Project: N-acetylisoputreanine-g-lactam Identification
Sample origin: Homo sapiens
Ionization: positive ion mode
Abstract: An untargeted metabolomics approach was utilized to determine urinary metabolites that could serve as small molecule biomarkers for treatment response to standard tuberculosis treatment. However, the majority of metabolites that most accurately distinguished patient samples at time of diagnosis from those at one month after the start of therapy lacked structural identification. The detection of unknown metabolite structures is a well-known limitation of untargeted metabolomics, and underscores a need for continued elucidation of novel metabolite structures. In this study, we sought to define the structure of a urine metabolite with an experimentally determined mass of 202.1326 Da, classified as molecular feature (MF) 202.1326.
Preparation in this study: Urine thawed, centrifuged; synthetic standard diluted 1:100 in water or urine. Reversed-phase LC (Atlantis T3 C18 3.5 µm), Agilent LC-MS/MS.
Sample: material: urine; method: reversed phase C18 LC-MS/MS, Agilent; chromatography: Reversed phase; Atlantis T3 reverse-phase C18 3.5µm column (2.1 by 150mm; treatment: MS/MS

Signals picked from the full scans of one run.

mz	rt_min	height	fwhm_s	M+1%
300.123	4.35	4.0e4	11	17
171.150	4.35	3.1e4	23	-
351.161	4.35	2.1e4	15	22
211.073	4.39	2.7e4	21	-
97.030	4.39	2.6e4	11	-
260.092	4.39	2.1e4	15	-
285.052	4.39	1.5e4	9	-
255.147	4.39	1.2e4	13	-
98.062	4.39	1.1e4	23	-
351.036	4.42	2.8e4	9	14
156.078	4.42	1.6e4	13	-
243.172	4.42	1.4e4	9	-
157.066	4.42	1.4e4	9	-
110.071	4.42	1.1e4	13	-
370.103	4.45	7.5e4	11	16
353.075	4.45	5.8e4	13	15
375.058	4.45	1.5e4	11	-
353.076	4.48	5.7e4	17	15
391.032	4.48	1.2e4	11	14
160.100	4.51	6.1e4	23	-
149.046	4.51	5.0e4	11	-
166.073	4.51	2.3e4	11	-
210.089	4.51	1.9e4	9	-
119.018	4.51	1.2e4	9	-
90.056	4.54	7.5e4	11	5
85.031	4.54	2.6e4	8	-
171.029	4.54	1.4e4	13	-
186.115	4.54	1.4e4	13	-
161.129	4.58	2.7e4	8	-
278.121	4.58	2.2e4	11	-
485.142	4.64	2.4e4	13	22
96.046	4.64	2.2e4	9	-
345.072	4.64	1.6e4	15	-
128.049	4.64	1.6e4	9	-
99.046	4.64	1.2e4	13	-
217.087	4.64	1.1e4	8	-
182.083	4.67	3.0e4	11	12
406.186	4.67	1.4e4	36	-
190.119	4.70	1.3e4	15	-
205.193	4.73	2.7e4	61	-
275.163	4.73	2.4e4	17	-
123.050	4.73	1.6e4	15	-
283.036	4.77	2.8e4	17	-
125.037	4.77	2.6e4	13	-
191.048	4.77	2.3e4	13	-
511.136	4.77	1.1e4	13	-
369.048	4.77	1.1e4	13	-
177.089	4.80	2.1e4	11	-
167.049	4.80	1.0e4	8	-
263.094	4.83	1.8e4	19	-
134.050	4.83	1.5e4	21	-
135.067	4.89	2.1e4	27	-
196.075	4.89	1.2e4	13	-
144.105	4.89	1.0e4	13	-
199.085	4.92	3.5e4	40	-
186.073	4.92	1.9e4	11	-
305.175	4.92	1.5e4	13	18
250.041	4.96	3.8e4	11	-
131.037	4.96	2.6e4	15	-
96.045	4.96	1.6e4	49	-
146.023	4.96	1.1e4	11	-
351.162	4.99	4.4e4	17	19
252.057	4.99	1.6e4	11	-
123.056	5.02	5.8e4	11	-
129.067	5.02	1.7e4	9	-
256.108	5.02	1.6e4	11	-
189.116	5.02	1.2e4	9	-
339.144	5.08	2.3e4	9	-
117.057	5.11	2.9e4	27	-
143.118	5.11	1.4e4	17	-
187.143	5.11	1.0e4	8	-
163.124	5.18	1.9e4	9	11
370.102	5.18	1.3e4	17	-
353.075	5.18	1.2e4	9	-
237.058	5.21	1.4e4	11	-
189.112	5.21	1.4e4	8	-
197.057	5.21	1.2e4	11	-
141.032	5.24	1.1e4	15	-
286.145	5.27	5.8e4	25	16
247.143	5.27	5.7e4	11	14
209.103	5.27	1.1e4	9	-
253.070	5.30	6.7e4	22	-
176.046	5.30	5.6e4	8	-
163.062	5.30	4.0e4	11	-
158.046	5.30	2.4e4	9	-
62.056	5.30	1.9e4	28	-
230.993	5.33	4.1e4	22	-
111.009	5.33	3.4e4	19	-
407.046	5.33	3.0e4	20	17
255.136	5.33	1.1e4	9	-
256.042	5.33	9.9e3	13	-
160.134	5.37	4.8e4	13	-
345.072	5.37	3.3e4	20	-
438.986	5.37	2.4e4	24	18
304.154	5.37	2.0e4	18	-
228.090	5.37	1.8e4	13	-
173.058	5.40	4.3e4	13	-
206.107	5.40	3.0e4	15	11
61.109	5.40	1.9e4	258	-
219.101	5.43	4.4e4	15	-
